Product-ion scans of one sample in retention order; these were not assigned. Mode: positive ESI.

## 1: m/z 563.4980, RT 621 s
85.069,7% 99.078,5%
125.119,5% 148.123,5%
183.060,4% 239.191,5%
243.177,6% 245.229,4%
263.233,8% 265.248,9%
281.305,4% 284.290,4%
301.293,4% 458.998,5%
515.316,7% 517.330,7%
538.399,5% 545.487,8%
560.374,11% 561.134,6%
561.323,100% 561.378,13%

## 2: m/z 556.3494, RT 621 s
89.058,36% 133.089,49%
203.117,40% 221.134,28%
243.282,38% 253.159,40%
274.967,36% 284.292,32%
301.111,31% 327.195,36%
435.249,39% 450.277,51%
535.555,29% 536.539,38%
537.404,28% 539.539,40%
553.335,43% 553.412,51%
553.741,28% 554.353,32%
554.425,100% 556.344,67%

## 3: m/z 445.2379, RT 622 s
139.068,7% 183.064,5%
187.038,7% 256.154,7%
264.102,10% 284.150,8%
318.139,7% 329.140,6%
341.192,7% 342.199,7%
353.686,7% 381.942,7%
390.709,8% 400.238,5%
427.074,10% 443.269,5%
443.341,18% 445.244,100%

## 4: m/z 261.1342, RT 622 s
149.061,11% 158.111,10%
190.084,9% 210.890,6%
261.132,100%

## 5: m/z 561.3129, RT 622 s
97.099,4% 192.096,5%
201.160,6% 221.084,4%
245.236,9% 247.172,8%
274.998,5% 396.069,4%
401.208,5% 414.249,9%
457.275,4% 480.328,5%
486.937,4% 515.315,4%
531.915,8% 539.725,4%
558.424,4% 559.040,8%
559.150,4% 559.378,100%
559.448,5% 559.517,10%

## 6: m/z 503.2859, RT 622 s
117.089,4% 282.993,6%
342.175,6% 399.231,3%
400.235,3% 413.292,3%
416.227,3% 457.300,14%
458.003,4% 458.284,4%
485.363,3% 495.032,4%
500.984,3% 501.339,5%
501.388,3% 501.517,3%
503.283,100%

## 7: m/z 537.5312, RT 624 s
97.094,3% 275.235,3%
281.218,5% 281.296,12%
282.280,100% 283.286,10%
284.288,4% 284.861,2%
290.802,6% 293.831,2%
299.259,4% 299.308,16%
300.307,3% 331.160,4%
371.084,3% 381.324,3%
401.166,4% 402.177,3%
449.247,5% 489.765,3%
530.418,2% 537.538,24%

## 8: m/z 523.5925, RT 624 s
119.076,7% 161.057,9%
220.988,7% 259.254,7%
268.260,7% 268.292,11%
270.317,11% 271.841,9%
302.068,9% 305.988,11%
330.848,7% 367.160,8%
376.822,11% 385.166,7%
405.263,9% 441.836,6%
467.521,7% 479.317,12%
482.806,10% 482.996,13%
521.822,9% 523.599,100%

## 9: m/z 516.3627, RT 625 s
135.003,84% 165.084,84%
190.940,64% 257.112,71%
282.825,61% 295.073,81%
305.914,61% 325.168,68%
411.276,81% 452.229,90%
479.315,74% 487.321,90%
497.330,71% 513.194,87%
513.337,81% 513.468,100%
514.346,90% 514.661,61%
514.727,52%

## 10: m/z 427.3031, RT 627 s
90.977,6% 115.966,5%
151.075,4% 165.088,6%
208.919,6% 219.127,6%
241.160,6% 265.259,6%
287.176,7% 336.322,5%
425.173,4% 425.288,4%
427.302,100%

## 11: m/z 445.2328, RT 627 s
126.037,7% 205.112,4%
231.172,3% 341.184,5%
353.187,4% 353.686,6%
377.208,4% 399.233,9%
441.279,3% 442.353,4%
443.233,4% 443.302,25%
445.239,100%

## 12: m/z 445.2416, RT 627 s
207.099,5% 243.070,4%
277.913,3% 317.154,3%
341.190,5% 385.226,5%
399.243,10% 400.048,3%
401.814,4% 407.123,4%
408.429,4% 442.360,3%
443.031,3% 443.295,14%
443.337,20% 445.243,100%

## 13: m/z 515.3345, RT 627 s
117.958,34% 133.008,44%
174.144,27% 256.262,46%
283.247,39% 399.367,37%
411.279,46% 427.272,34%
451.319,41% 457.345,59%
469.303,39% 471.793,29%
491.289,61% 496.989,46%
512.366,34% 512.496,34%
513.275,39% 513.389,100%

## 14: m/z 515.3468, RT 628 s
278.242,5% 334.269,4%
359.159,8% 469.285,5%
469.322,13% 470.317,5%
472.971,4% 479.342,3%
487.960,3% 510.786,4%
513.397,11% 515.352,100%

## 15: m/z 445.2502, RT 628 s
175.131,18% 182.087,18%
234.173,11% 341.200,27%
345.178,15% 385.249,20%
399.232,72% 400.227,14%
427.312,12% 443.237,14%
443.302,100% 443.336,45%

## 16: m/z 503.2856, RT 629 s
199.089,6% 273.028,9%
399.247,9% 400.244,5%
429.263,4% 457.275,11%
478.334,10% 486.955,5%
501.239,6% 501.342,7%
501.465,8% 503.289,100%

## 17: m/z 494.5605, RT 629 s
89.061,5% 98.987,9%
161.143,9% 188.040,5%
203.124,4% 230.788,4%
270.311,8% 297.195,5%
307.801,5% 311.284,6%
313.189,5% 318.789,7%
359.023,5% 371.010,6%
388.784,4% 422.181,6%
437.229,5% 447.212,4%
487.816,7% 492.293,8%
492.841,5% 494.568,100%

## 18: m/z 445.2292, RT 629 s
176.074,33% 261.127,17%
292.265,18% 298.290,25%
343.203,20% 399.237,45%
400.232,48% 443.214,21%
443.281,27% 443.335,100%

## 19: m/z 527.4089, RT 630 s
133.023,13% 203.070,4%
241.214,6% 254.981,7%
283.256,5% 304.960,4%
464.306,4% 509.408,4%
524.303,5% 524.603,32%
525.289,46% 525.357,8%
525.613,3% 527.406,100%

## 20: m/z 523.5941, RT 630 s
81.036,6% 117.075,8%
133.024,24% 227.203,8%
246.810,8% 270.306,7%
270.328,9% 295.896,8%
312.290,6% 312.964,8%
377.233,9% 439.328,8%
466.032,7% 481.336,7%
520.316,9% 520.420,6%
521.337,9% 522.079,8%
523.598,100%

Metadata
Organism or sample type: Homo sapiens
Mass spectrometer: maXis impact HD
This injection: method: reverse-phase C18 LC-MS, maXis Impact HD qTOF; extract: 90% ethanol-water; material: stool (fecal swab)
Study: American Gut Phase 1 - Metabolomics
Tags: human, stool, fecal, metabolome
MassIVE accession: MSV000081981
